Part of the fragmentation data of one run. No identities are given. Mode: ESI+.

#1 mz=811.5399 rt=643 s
184.0735 / 999 | 519.2913 / 282 | 533.2716 / 172 | 315.1855 / 98
808.5815 / 82 | 520.2993 / 81 | 185.0750 / 80 | 357.2821 / 54
534.2778 / 51 | 186.0783 / 50 | 808.5330 / 49 | 316.1939 / 48
124.9922 / 41 | 399.3315 / 38 | 381.3232 / 36 | 371.2235 / 33
244.1268 / 32 | 773.5937 / 31 | 146.1028 / 30 | 809.5403 / 30
685.5081 / 30 | 335.2613 / 29 | 339.2747 / 28 | 315.1258 / 27
197.0527 / 27 | 474.1963 / 27 | 279.1077 / 26 | 362.2780 / 26

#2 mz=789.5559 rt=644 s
219.1748 / 999 | 335.2587 / 873 | 275.2021 / 409 | 609.4496 / 380
336.2610 / 262 | 610.4560 / 194 | 220.1787 / 181 | 184.0752 / 152
349.2369 / 140 | 276.2057 / 87 | 407.3130 / 65 | 350.2421 / 57
257.1917 / 55 | 121.0997 / 53 | 145.1003 / 47 | 201.1647 / 46
119.0875 / 46 | 105.0694 / 44 | 133.1025 / 43 | 147.1167 / 42
261.2221 / 39 | 337.2647 / 39 | 131.0867 / 38 | 135.1154 / 34
173.1321 / 33 | 408.3143 / 33 | 247.2084 / 32 | 159.1166 / 31

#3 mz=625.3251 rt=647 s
622.0287 / 999 | 623.0304 / 301 | 540.0070 / 148 | 477.9891 / 71
558.0174 / 46 | 541.0068 / 40 | 475.9961 / 38 | 393.9712 / 36
545.2570 / 36 | 455.9883 / 35 | 546.2587 / 26 | 415.9723 / 24
605.2780 / 23 | 623.2848 / 21 | 331.9543 / 21 | 413.9778 / 21

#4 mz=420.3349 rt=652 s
136.0396 / 999 | 154.0497 / 161 | 108.0434 / 156 | 402.3005 / 128
137.0457 / 78 | 110.0595 / 63 | 95.0853 / 52 | 376.3217 / 43
248.1262 / 41 | 138.0546 / 37 | 403.3119 / 36 | 304.1986 / 33
220.1032 / 31 | 234.1124 / 28 | 164.0345 / 27 | 267.2640 / 24
290.1773 / 24 | 262.1389 / 20

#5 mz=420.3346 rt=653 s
136.0390 / 999 | 108.0440 / 175 | 402.3000 / 134 | 154.0496 / 120
110.0595 / 82 | 137.0413 / 63 | 376.3213 / 50 | 403.3038 / 47
234.1124 / 38 | 138.0543 / 35 | 95.0850 / 30 | 164.0347 / 30
206.0823 / 23 | 123.1155 / 21 | 267.2703 / 21 | 220.0966 / 20

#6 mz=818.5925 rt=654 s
299.2585 / 999 | 300.2632 / 326 | 360.2286 / 324 | 262.2535 / 320
420.3098 / 265 | 658.4902 / 230 | 415.3231 / 230 | 184.0741 / 190
280.2613 / 177 | 422.3261 / 176 | 659.4810 / 132 | 815.5482 / 110
281.2676 / 97 | 423.3300 / 79 | 404.3120 / 76 | 86.0934 / 66
640.4720 / 66 | 520.2936 / 64 | 816.5706 / 60 | 245.1576 / 59
421.3179 / 55 | 301.2692 / 54 | 419.3126 / 54 | 476.2670 / 52
195.1382 / 50 | 434.2663 / 49 | 107.0867 / 47 | 376.1644 / 47

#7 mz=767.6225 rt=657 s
357.2799 / 999 | 184.0743 / 769 | 358.2828 / 215 | 339.2708 / 160
195.0084 / 92 | 261.1848 / 91 | 405.2981 / 82 | 275.2032 / 80
185.0766 / 75 | 177.1224 / 59 | 221.1623 / 58 | 125.1021 / 55
355.2630 / 55 | 359.2895 / 54 | 217.1554 / 51 | 187.1510 / 51
181.1208 / 47 | 321.2599 / 46 | 247.1681 / 43 | 134.1048 / 42
245.1559 / 41 | 195.1387 / 41 | 135.1122 / 40 | 248.1809 / 40
349.2312 / 39 | 406.3079 / 38 | 765.4266 / 37 | 277.2139 / 35

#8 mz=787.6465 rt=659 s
405.2975 / 999 | 184.0740 / 423 | 406.3022 / 244 | 185.0777 / 37
407.3056 / 37 | 125.0187 / 36 | 313.2758 / 34 | 524.5037 / 24

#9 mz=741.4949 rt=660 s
491.2646 / 999 | 306.2808 / 670 | 629.4361 / 365 | 492.2649 / 334
630.4535 / 224 | 493.2723 / 182 | 307.2866 / 154 | 95.0856 / 139
277.1805 / 132 | 184.0725 / 125 | 337.2702 / 103 | 261.2268 / 92
613.4429 / 91 | 469.2807 / 85 | 135.1144 / 80 | 492.2177 / 80
307.2185 / 76 | 213.1678 / 75 | 308.2917 / 70 | 121.0962 / 67
739.5190 / 67 | 295.1921 / 64 | 338.2777 / 63 | 571.4650 / 57
119.0853 / 52 | 698.0516 / 50 | 611.4191 / 50 | 572.4955 / 49

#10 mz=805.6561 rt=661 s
184.0746 / 999 | 423.3085 / 885 | 405.3000 / 851 | 424.3138 / 260
301.1546 / 204 | 486.2634 / 160 | 406.3004 / 149 | 313.2744 / 110
148.0066 / 107 | 302.1643 / 96 | 487.2620 / 90 | 425.3161 / 85
405.2556 / 83 | 504.2849 / 78 | 404.2875 / 73 | 403.2865 / 69
277.2082 / 66 | 505.2709 / 65 | 469.2770 / 62 | 786.5347 / 55
407.3039 / 53 | 497.3117 / 53 | 296.1181 / 53 | 336.2629 / 52
180.1025 / 50 | 335.2737 / 50 | 584.2562 / 50 | 275.2047 / 49

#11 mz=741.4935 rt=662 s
491.2620 / 999 | 492.2650 / 187 | 307.2305 / 173 | 306.2797 / 150
629.4338 / 140 | 337.2728 / 89 | 307.2801 / 72 | 308.2292 / 68
630.4549 / 62 | 121.1007 / 61 | 493.2775 / 60 | 469.2826 / 54
571.4601 / 48 | 127.0431 / 42 | 579.3901 / 41 | 110.1054 / 38
617.4457 / 38 | 317.1771 / 35 | 123.1186 / 30 | 151.1110 / 30
95.0733 / 30 | 494.2667 / 30 | 135.1191 / 29 | 491.1269 / 29
91.0422 / 28 | 308.3043 / 28 | 313.2512 / 28 | 296.2014 / 27

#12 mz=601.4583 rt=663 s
221.1548 / 999 | 165.0920 / 592 | 203.1419 / 355 | 145.1008 / 270
340.2369 / 212 | 133.1010 / 205 | 287.1997 / 165 | 163.1100 / 157
147.0809 / 150 | 222.1557 / 142 | 247.1706 / 138 | 352.2407 / 134
157.1003 / 133 | 185.1302 / 129 | 181.1234 / 122 | 440.2981 / 122
187.1471 / 116 | 299.1980 / 116 | 197.1366 / 113 | 189.1278 / 110
131.0857 / 108 | 269.1885 / 108 | 147.1144 / 108 | 426.2722 / 107
341.2414 / 104 | 160.0889 / 101 | 365.2504 / 101 | 286.1891 / 98

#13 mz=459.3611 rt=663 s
224.0953 / 999 | 225.1030 / 236 | 237.1026 / 188 | 144.0802 / 116
361.2344 / 62 | 432.3347 / 62 | 238.1099 / 51 | 222.0808 / 48
431.3475 / 46 | 226.1023 / 40 | 237.0719 / 36 | 384.3277 / 36
321.1966 / 36 | 119.0904 / 31

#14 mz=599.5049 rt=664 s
221.1528 / 999 | 165.0931 / 486 | 145.1019 / 357 | 159.1166 / 353
160.0887 / 289 | 119.0841 / 271 | 171.1163 / 262 | 157.0978 / 227
440.2948 / 227 | 183.1196 / 226 | 247.1689 / 223 | 181.1242 / 208
121.1001 / 201 | 287.1980 / 199 | 173.1321 / 198 | 365.2491 / 188
185.1316 / 173 | 147.0790 / 171 | 234.1579 / 171 | 340.2363 / 169
203.1426 / 169 | 149.0953 / 165 | 211.1500 / 161 | 209.1321 / 155
352.2404 / 153 | 163.1122 / 148 | 299.1992 / 148 | 151.0764 / 146

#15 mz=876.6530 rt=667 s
262.2540 / 999 | 516.4779 / 221 | 534.4896 / 179 | 280.2617 / 107
517.4816 / 105 | 518.5037 / 90 | 263.2569 / 90 | 504.4761 / 89
250.2591 / 80 | 535.4926 / 65 | 858.5840 / 64 | 272.2544 / 55
305.9811 / 51 | 859.6048 / 45 | 245.2275 / 44 | 119.0864 / 42
519.4844 / 41 | 339.2926 / 37 | 233.2240 / 34 | 273.2655 / 34
264.2714 / 33 | 177.1593 / 31 | 209.1865 / 31 | 505.4811 / 31
304.8314 / 30 | 283.0152 / 29 | 313.2598 / 28

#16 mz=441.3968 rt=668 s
235.1696 / 999 | 287.2384 / 933 | 241.1947 / 535 | 135.1159 / 503
161.1358 / 461 | 189.1626 / 461 | 109.1022 / 456 | 133.0969 / 427
190.1599 / 406 | 177.1656 / 403 | 285.2238 / 374 | 137.1370 / 366
217.1587 / 366 | 207.1741 / 356 | 273.2170 / 332 | 243.2106 / 327
215.1790 / 300 | 149.0947 / 290 | 424.3629 / 279 | 301.2493 / 266
201.1346 / 264 | 119.0861 / 237 | 233.1879 / 237 | 192.1731 / 224
357.1072 / 221 | 107.0838 / 208 | 187.1405 / 208 | 259.2079 / 208

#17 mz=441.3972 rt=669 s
287.2373 / 999 | 233.1894 / 698 | 135.1173 / 638 | 149.0970 / 590
189.1645 / 450 | 177.1635 / 425 | 235.1720 / 421 | 149.1312 / 356
109.0987 / 306 | 423.3684 / 305 | 107.0846 / 254 | 285.2211 / 249
135.0808 / 238 | 137.1318 / 221 | 133.1025 / 202 | 123.1131 / 190
175.1507 / 186 | 217.1597 / 186 | 163.1108 / 183 | 187.1485 / 181
215.1798 / 175 | 269.2301 / 175 | 173.1316 / 173 | 121.1023 / 169
199.1463 / 167 | 303.2345 / 153 | 147.1203 / 152 | 111.1178 / 144

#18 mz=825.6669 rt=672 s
397.3098 / 999 | 398.3147 / 346 | 357.2806 / 142 | 358.2866 / 54
184.0751 / 54 | 255.2123 / 45 | 379.2945 / 44 | 415.3204 / 37
215.1780 / 33 | 395.2905 / 33 | 289.2132 / 32 | 187.0759 / 30
301.2007 / 27 | 771.4919 / 26 | 254.1969 / 25 | 287.1964 / 25
753.5729 / 25 | 227.1842 / 24 | 681.5060 / 24 | 221.0902 / 23
668.4573 / 22 | 161.1365 / 22 | 754.5822 / 21 | 163.1429 / 21
297.2658 / 21 | 531.3026 / 21 | 315.2312 / 20

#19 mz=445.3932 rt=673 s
165.0909 / 999 | 428.3671 / 253 | 164.0839 / 205 | 205.1229 / 148
166.0961 / 125 | 191.1067 / 89 | 429.3697 / 89 | 177.0900 / 82
149.0975 / 65 | 203.1102 / 56 | 231.1387 / 47 | 175.1119 / 46
136.0889 / 41 | 219.1383 / 41 | 137.0966 / 40 | 163.1112 / 39
189.0896 / 33 | 427.3590 / 32 | 187.1123 / 25 | 190.1019 / 22
201.1252 / 21 | 217.1179 / 20

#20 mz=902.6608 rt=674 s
492.3118 / 999 | 493.3151 / 327 | 339.2688 / 139 | 357.2793 / 87
494.3200 / 60 | 321.2608 / 47 | 510.3190 / 41 | 848.5754 / 31
340.2738 / 31 | 884.6021 / 28 | 358.2833 / 28 | 866.5928 / 24
236.0942 / 21

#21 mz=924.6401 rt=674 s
532.2980 / 999 | 922.0067 / 740 | 533.3035 / 487 | 468.3583 / 450
906.5868 / 254 | 415.2863 / 226 | 312.2451 / 191 | 184.0725 / 182
234.1872 / 182 | 369.1588 / 182

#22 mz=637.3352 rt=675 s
559.2705 / 999 | 619.2893 / 620 | 560.2703 / 327 | 587.2656 / 303
620.2979 / 240 | 549.2881 / 107 | 621.3057 / 102 | 561.2761 / 90
503.2390 / 88 | 578.2854 / 84 | 588.2749 / 82 | 605.2814 / 68
591.2997 / 67 | 473.2421 / 61 | 577.2725 / 57 | 504.2459 / 57
460.2130 / 56 | 476.2210 / 50 | 589.2772 / 48 | 597.4124 / 44
532.2428 / 42 | 606.2776 / 41 | 499.2045 / 40 | 477.2245 / 38
559.1679 / 37 | 459.2515 / 36 | 531.2432 / 36 | 513.2277 / 35

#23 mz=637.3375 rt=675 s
559.2698 / 999 | 619.2923 / 595 | 560.2734 / 329 | 587.2637 / 243
620.2967 / 239 | 588.2702 / 100 | 473.2365 / 88 | 549.2859 / 81
561.2775 / 75 | 503.2443 / 66 | 621.2955 / 64 | 459.2223 / 58
531.2440 / 50 | 578.2926 / 46 | 485.2372 / 39 | 504.2220 / 37
486.2152 / 37 | 576.2704 / 35 | 422.2452 / 32 | 513.2351 / 31
460.2180 / 30 | 597.4133 / 30 | 550.2880 / 29 | 407.2218 / 29
474.2353 / 29 | 579.2900 / 26 | 476.2490 / 26 | 605.2699 / 26

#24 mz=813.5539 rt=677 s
535.2842 / 999 | 519.2936 / 806 | 520.2977 / 465 | 184.0748 / 436
536.2901 / 287 | 317.2137 / 200 | 339.2892 / 162 | 521.3121 / 158
303.1708 / 136 | 423.3142 / 116 | 180.0994 / 113 | 181.1083 / 106
811.5699 / 97 | 262.2577 / 96 | 810.6049 / 95 | 713.5312 / 93
171.0631 / 91 | 337.2738 / 90 | 185.0965 / 87 | 205.1225 / 85
764.5600 / 83 | 537.2911 / 79 | 336.2627 / 79 | 340.3016 / 78
360.2557 / 78 | 304.1783 / 77 | 220.0434 / 76 | 111.1168 / 75

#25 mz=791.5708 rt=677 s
335.2593 / 999 | 184.0744 / 350 | 277.2184 / 344 | 351.2570 / 303
336.2545 / 253 | 611.4638 / 160 | 261.2181 / 145 | 133.1024 / 140
187.1449 / 128 | 179.1461 / 124 | 159.1169 / 111 | 121.1040 / 99
149.1321 / 94 | 333.2474 / 90 | 352.2585 / 87 | 181.1229 / 86
259.1994 / 79 | 119.0872 / 77 | 135.1177 / 76 | 163.1489 / 68
205.1612 / 66 | 95.0882 / 62 | 335.2082 / 62 | 123.1160 / 61
107.0879 / 55 | 109.1027 / 55 | 612.4753 / 51 | 147.1154 / 51

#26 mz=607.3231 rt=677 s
547.2698 / 999 | 548.2775 / 286 | 461.2368 / 118 | 460.2328 / 103
549.2682 / 84 | 459.2261 / 69 | 447.2208 / 68 | 495.4007 / 64
505.2426 / 57 | 579.2861 / 46 | 519.2446 / 44 | 575.2629 / 41
487.2463 / 34 | 492.2477 / 33 | 576.2732 / 33 | 578.2430 / 31
520.2468 / 29 | 532.2459 / 26 | 575.2214 / 25 | 519.2131 / 25
580.3067 / 24 | 95.0856 / 24 | 432.1894 / 23 | 462.2220 / 22
605.3696 / 21

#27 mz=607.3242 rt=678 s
547.2707 / 999 | 548.2731 / 377 | 461.2338 / 124 | 460.2281 / 106
549.2762 / 81 | 575.2638 / 57 | 459.2176 / 54 | 519.2402 / 52
579.2962 / 48 | 462.2328 / 43 | 473.2365 / 41 | 578.2526 / 40
505.2244 / 40 | 447.2181 / 36 | 492.2500 / 32 | 580.3030 / 28
474.2427 / 26 | 433.2405 / 22 | 506.2614 / 22 | 431.1891 / 21
515.2446 / 21 | 487.2551 / 20

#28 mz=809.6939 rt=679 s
409.3290 / 999 | 184.0728 / 786 | 423.3080 / 716 | 410.3309 / 285
424.3137 / 252 | 409.2814 / 58 | 806.5075 / 52 | 519.2919 / 51
335.2652 / 36 | 397.3128 / 35 | 807.5681 / 35 | 313.2679 / 29
411.3364 / 27 | 807.5123 / 27 | 201.1608 / 23 | 161.1328 / 23
186.0795 / 23 | 497.3025 / 23 | 317.2084 / 22 | 97.1023 / 22
145.1006 / 22 | 165.0879 / 21 | 338.2809 / 20 | 185.0771 / 20

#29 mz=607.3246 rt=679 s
547.2710 / 999 | 548.2736 / 376 | 461.2324 / 123 | 460.2261 / 110
549.2774 / 72 | 505.2253 / 52 | 575.2653 / 52 | 579.2964 / 52
459.2183 / 49 | 578.2532 / 44 | 519.2406 / 40 | 447.2194 / 39
462.2399 / 35 | 473.2331 / 31 | 492.2532 / 27 | 487.2508 / 21
576.2676 / 21 | 580.3007 / 20 | 520.2453 / 20 | 431.1897 / 20

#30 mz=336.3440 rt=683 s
98.0573 / 999 | 168.1440 / 381 | 126.0935 / 317 | 182.1497 / 256
154.1172 / 250 | 140.1058 / 232 | 210.1820 / 229 | 280.2672 / 229
77.0394 / 221 | 123.1149 / 221 | 197.1728 / 211

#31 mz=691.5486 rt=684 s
409.2596 / 999 | 353.2271 / 379 | 410.2690 / 258 | 689.4858 / 195
339.2893 / 191 | 688.4373 / 144 | 689.4103 / 129 | 673.5305 / 118
177.0914 / 73 | 121.0993 / 63 | 355.2608 / 61 | 409.3365 / 61
230.0732 / 56 | 232.0651 / 54 | 147.1152 / 54 | 105.0703 / 52
137.0934 / 52 | 248.0383 / 51 | 629.4378 / 51 | 209.2079 / 50

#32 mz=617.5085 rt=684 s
540.0074 / 999 | 335.2205 / 540 | 615.4645 / 434 | 477.9868 / 398
558.0184 / 348 | 455.9801 / 251 | 393.9753 / 248 | 475.9897 / 248
415.9688 / 209 | 337.2354 / 191 | 351.9648 / 159 | 413.9775 / 127
457.9825 / 106 | 336.2241 / 100 | 339.2467 / 95 | 317.2095 / 83
391.9778 / 71 | 331.9531 / 70 | 125.9935 / 69 | 353.9586 / 63
287.9437 / 61 | 494.0006 / 59 | 204.9766 / 58 | 349.9607 / 58
338.2421 / 55 | 123.1168 / 55 | 411.9871 / 54 | 335.1602 / 51

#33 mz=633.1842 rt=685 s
357.0664 / 999 | 223.0630 / 600 | 631.4608 / 511 | 285.0085 / 494
361.0294 / 446 | 355.0683 / 444 | 299.0662 / 423 | 224.0635 / 397
286.0153 / 385 | 287.0101 / 382 | 225.0482 / 365 | 359.0306 / 334
227.0424 / 330 | 226.0439 / 299 | 358.0653 / 298 | 301.0550 / 287
300.0629 / 284 | 268.9996 / 280 | 165.1263 / 241 | 630.2779 / 237
135.1165 / 229 | 305.0215 / 225 | 169.0303 / 220 | 147.1183 / 205
195.0986 / 203 | 231.1710 / 200 | 356.0823 / 194 | 520.3969 / 187

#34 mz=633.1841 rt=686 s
357.0662 / 999 | 223.0658 / 710 | 356.0736 / 702 | 299.0645 / 671
225.0610 / 539 | 355.0706 / 537 | 225.0446 / 498 | 137.0607 / 494
358.0668 / 489 | 287.0116 / 396 | 301.0611 / 390 | 226.0435 / 361
227.0407 / 317 | 224.0655 / 311 | 519.4056 / 295 | 300.0626 / 286
167.0542 / 260 | 361.0294 / 248 | 277.1805 / 247 | 360.0294 / 223
285.0097 / 220 | 545.2509 / 220 | 337.2713 / 213 | 605.2830 / 210
359.0309 / 202 | 286.0100 / 190 | 302.0587 / 187 | 231.1753 / 183

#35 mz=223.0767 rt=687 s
209.0114 / 999 | 191.0020 / 707 | 207.0328 / 590 | 132.9573 / 429
187.9613 / 324 | 210.0130 / 229 | 177.9541 / 227 | 191.9959 / 212
170.0331 / 199 | 155.9774 / 167 | 152.0216 / 160 | 190.9766 / 157
141.9598 / 155 | 198.9839 / 152 | 103.0554 / 150 | 208.0339 / 149
106.0464 / 137 | 135.0845 / 137

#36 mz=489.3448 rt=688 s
429.3023 / 999 | 287.2764 / 274 | 430.3008 / 235 | 431.2961 / 146
93.0648 / 139 | 121.1016 / 131 | 147.1186 / 112 | 161.1287 / 110
107.0774 / 104 | 133.0968 / 101 | 305.2943 / 100 | 119.0846 / 88
135.1173 / 84 | 149.1345 / 80 | 136.1199 / 77 | 245.2336 / 65

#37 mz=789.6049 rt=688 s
184.0739 / 999 | 415.2823 / 602 | 397.2757 / 590 | 337.2717 / 243
219.1761 / 194 | 357.2804 / 173 | 398.2756 / 158 | 611.4689 / 137
433.2986 / 115 | 185.0755 / 98 | 275.1998 / 95 | 787.4919 / 85
358.2814 / 76 | 105.0727 / 74 | 787.5461 / 74 | 416.2862 / 72
359.3014 / 65 | 277.2196 / 63

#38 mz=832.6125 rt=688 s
313.2744 / 999 | 262.2534 / 254 | 672.4966 / 237 | 422.3277 / 235
314.2790 / 191 | 280.2638 / 171 | 673.4996 / 148 | 360.2318 / 129
404.3177 / 121 | 654.4907 / 86 | 423.3379 / 61 | 263.2594 / 56
434.2684 / 45 | 655.4814 / 45 | 184.0742 / 42 | 674.4974 / 40
281.2671 / 39 | 361.2349 / 30 | 416.2512 / 29 | 520.3065 / 26
357.2826 / 25 | 95.0824 / 22 | 424.3281 / 21

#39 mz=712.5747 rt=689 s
260.2386 / 999 | 261.2426 / 209 | 278.2487 / 153 | 248.2373 / 110
532.4746 / 108 | 243.2088 / 95 | 272.2619 / 93 | 514.4600 / 85
517.4776 / 55 | 516.4774 / 53 | 219.2141 / 52 | 357.2820 / 52
108.0808 / 51 | 133.1027 / 51 | 117.0674 / 48 | 231.2027 / 48
262.2453 / 43 | 533.4637 / 43 | 94.0648 / 40 | 145.1009 / 39
279.2491 / 39 | 232.2152 / 38 | 435.2744 / 33 | 515.4588 / 33
249.2378 / 32 | 534.4745 / 31 | 414.2947 / 30 | 502.4704 / 30

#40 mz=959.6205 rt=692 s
681.3451 / 999 | 682.3450 / 293 | 797.5220 / 130 | 335.2545 / 89
683.3463 / 83 | 519.2969 / 59 | 365.1128 / 52 | 798.5262 / 50
682.2935 / 47 | 347.0973 / 43

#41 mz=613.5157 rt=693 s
335.2588 / 999 | 261.2222 / 652 | 161.1322 / 433 | 109.1020 / 398
595.4692 / 397 | 173.1313 / 379 | 259.2068 / 370 | 187.1471 / 353
147.1178 / 345 | 337.2713 / 344 | 135.1171 / 318 | 149.1316 / 298
333.2432 / 297 | 133.1006 / 297 | 121.1009 / 285 | 145.1014 / 273
163.1467 / 270 | 131.0857 / 266 | 159.1182 / 259 | 95.0854 / 258
539.4469 / 235 | 521.4351 / 228 | 596.4772 / 224 | 107.0853 / 198
185.1320 / 197 | 123.1165 / 190 | 201.1636 / 188 | 189.1635 / 188

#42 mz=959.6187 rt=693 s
681.3461 / 999 | 682.3499 / 291 | 797.5250 / 116 | 335.2630 / 100
336.2621 / 56 | 683.3508 / 54 | 798.5276 / 46

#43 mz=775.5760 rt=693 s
335.2585 / 999 | 261.2232 / 295 | 336.2621 / 290 | 613.4794 / 170
121.0999 / 135 | 147.1180 / 114 | 135.1182 / 112 | 173.1323 / 108
149.1326 / 87 | 337.2733 / 87 | 259.2065 / 82 | 187.1451 / 75
243.2117 / 72 | 199.1501 / 70 | 159.1150 / 69 | 614.4836 / 68
301.2202 / 67 | 405.2674 / 65 | 133.1000 / 64 | 595.4676 / 63
369.2438 / 62 | 161.1303 / 60 | 185.1339 / 59 | 333.2458 / 58
315.2332 / 52 | 345.2419 / 52 | 479.3032 / 51 | 279.2331 / 50

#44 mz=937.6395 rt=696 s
335.2582 / 999 | 261.2236 / 242 | 336.2603 / 186 | 337.2733 / 122
613.4770 / 112 | 405.2633 / 90 | 259.2083 / 87 | 757.5216 / 68
147.1143 / 66 | 173.1311 / 66 | 262.2279 / 59 | 133.1007 / 59
109.1003 / 55 | 497.3178 / 55 | 595.4791 / 50 | 333.2405 / 49
369.2405 / 46 | 149.1297 / 45 | 243.2104 / 39 | 135.1187 / 36
317.2496 / 36 | 303.2290 / 35 | 345.2499 / 35 | 614.4942 / 35
163.1494 / 34 | 177.1584 / 34 | 121.0992 / 31 | 145.1029 / 30

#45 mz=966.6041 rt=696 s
335.2568 / 999 | 831.4492 / 289 | 962.5667 / 255 | 335.1499 / 241
332.1526 / 234 | 497.3085 / 222 | 261.2217 / 189 | 336.2634 / 189
225.0482 / 176 | 833.4525 / 164 | 659.3647 / 160 | 571.2352 / 147
832.4556 / 144 | 336.1535 / 134 | 479.3044 / 120 | 963.5665 / 107
337.1451 / 104 | 834.4393 / 97 | 259.2083 / 91 | 315.0934 / 90
479.1921 / 90 | 145.0501 / 88 | 409.1911 / 86 | 333.1437 / 85
281.1037 / 84 | 279.0874 / 83 | 85.0288 / 81 | 243.0577 / 80

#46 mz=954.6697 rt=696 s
335.2594 / 999 | 336.2619 / 238 | 681.3466 / 220 | 261.2227 / 196
595.4685 / 134 | 613.4828 / 116 | 259.2089 / 91 | 596.4763 / 81
333.2475 / 78 | 262.2257 / 66 | 337.2699 / 65 | 149.1320 / 59
597.4836 / 54 | 161.1307 / 51 | 614.4825 / 50 | 163.0580 / 50
187.1468 / 49 | 338.2820 / 45 | 243.2114 / 43 | 263.2336 / 41
159.1230 / 34 | 133.1032 / 33 | 260.2120 / 33 | 336.2056 / 33
185.1367 / 32 | 163.1486 / 31 | 241.1942 / 30 | 317.1850 / 30

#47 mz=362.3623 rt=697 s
98.0578 / 999 | 112.0742 / 766 | 167.1324 / 732 | 107.0884 / 637
109.1007 / 637 | 154.1236 / 614 | 105.0730 / 580 | 155.1248 / 575
182.1516 / 556 | 93.0681 / 542 | 135.1211 / 542 | 306.2759 / 500
110.0554 / 457 | 196.1679 / 423 | 292.2642 / 423 | 289.2540 / 409
264.2730 / 404 | 173.1331 / 390 | 166.1251 / 376

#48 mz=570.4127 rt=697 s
182.0501 / 999 | 250.1120 / 485 | 194.0487 / 270 | 514.3188 / 208
196.0667 / 195 | 502.3203 / 190 | 503.3241 / 133 | 183.0524 / 109
568.5690 / 90 | 515.3200 / 76 | 284.2924 / 74 | 311.2912 / 64
251.1166 / 60 | 312.3293 / 48 | 195.0553 / 41 | 283.2656 / 40
516.3237 / 37 | 184.0472 / 33 | 313.3297 / 29 | 95.0857 / 27
285.2580 / 27 | 119.0836 / 25 | 505.3156 / 21 | 376.1848 / 21
568.4233 / 21 | 151.0665 / 20

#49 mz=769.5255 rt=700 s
184.0735 / 999 | 767.4745 / 764 | 599.4286 / 183 | 161.1196 / 148
489.2513 / 140 | 313.2725 / 130 | 519.2981 / 100 | 278.1869 / 87
185.0717 / 82 | 347.1741 / 81 | 145.1025 / 80 | 199.1484 / 80
627.5383 / 80 | 303.2086 / 76 | 357.2811 / 75 | 362.3080 / 75
600.4352 / 74 | 369.1544 / 73

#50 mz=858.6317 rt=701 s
339.2901 / 999 | 698.5099 / 466 | 262.2535 / 354 | 422.3266 / 326
280.2630 / 312 | 340.2969 / 242 | 360.2279 / 203 | 404.3161 / 138
699.5156 / 131 | 680.5046 / 127 | 434.2725 / 94 | 337.2768 / 67
263.2585 / 67 | 361.2362 / 64 | 337.2549 / 51 | 135.1168 / 48
700.4557 / 48 | 338.2797 / 45 | 435.2851 / 43 | 700.5368 / 41
668.4094 / 39 | 521.3023 / 37 | 804.5007 / 37 | 339.0960 / 36

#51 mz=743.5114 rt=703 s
491.2594 / 999 | 603.5315 / 669 | 306.2769 / 564 | 493.2756 / 433
494.2812 / 377 | 492.2434 / 327 | 333.2440 / 278 | 307.2143 / 267
311.2527 / 234 | 571.4728 / 210 | 135.1192 / 204 | 338.2757 / 201
142.9381 / 187 | 184.0751 / 182 | 263.2410 / 182 | 308.2979 / 180
341.3058 / 173 | 121.0943 / 169 | 133.0996 / 164 | 342.2767 / 150
389.2530 / 145 | 163.1052 / 143 | 307.2869 / 143 | 628.4620 / 136

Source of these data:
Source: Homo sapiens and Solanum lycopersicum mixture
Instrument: maXis
Study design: Benchmark dataset of defined mixtures of four extracts (NIST human serum, two human fecal samples, tomato seedling) at different ratios, run in triplicate. Three chromatographic conditions were run on a qTOF to test ordination methods.
Preparation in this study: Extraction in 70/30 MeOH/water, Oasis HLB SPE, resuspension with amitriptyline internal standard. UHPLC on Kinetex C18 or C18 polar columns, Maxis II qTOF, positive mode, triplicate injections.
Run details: serum percent: 0; extract: 70/30 methanol/water, SPE Oasis HLB; material: mixture of human serum (NIST SRM 1950), human fecal extracts and tomato seedling extract
Title: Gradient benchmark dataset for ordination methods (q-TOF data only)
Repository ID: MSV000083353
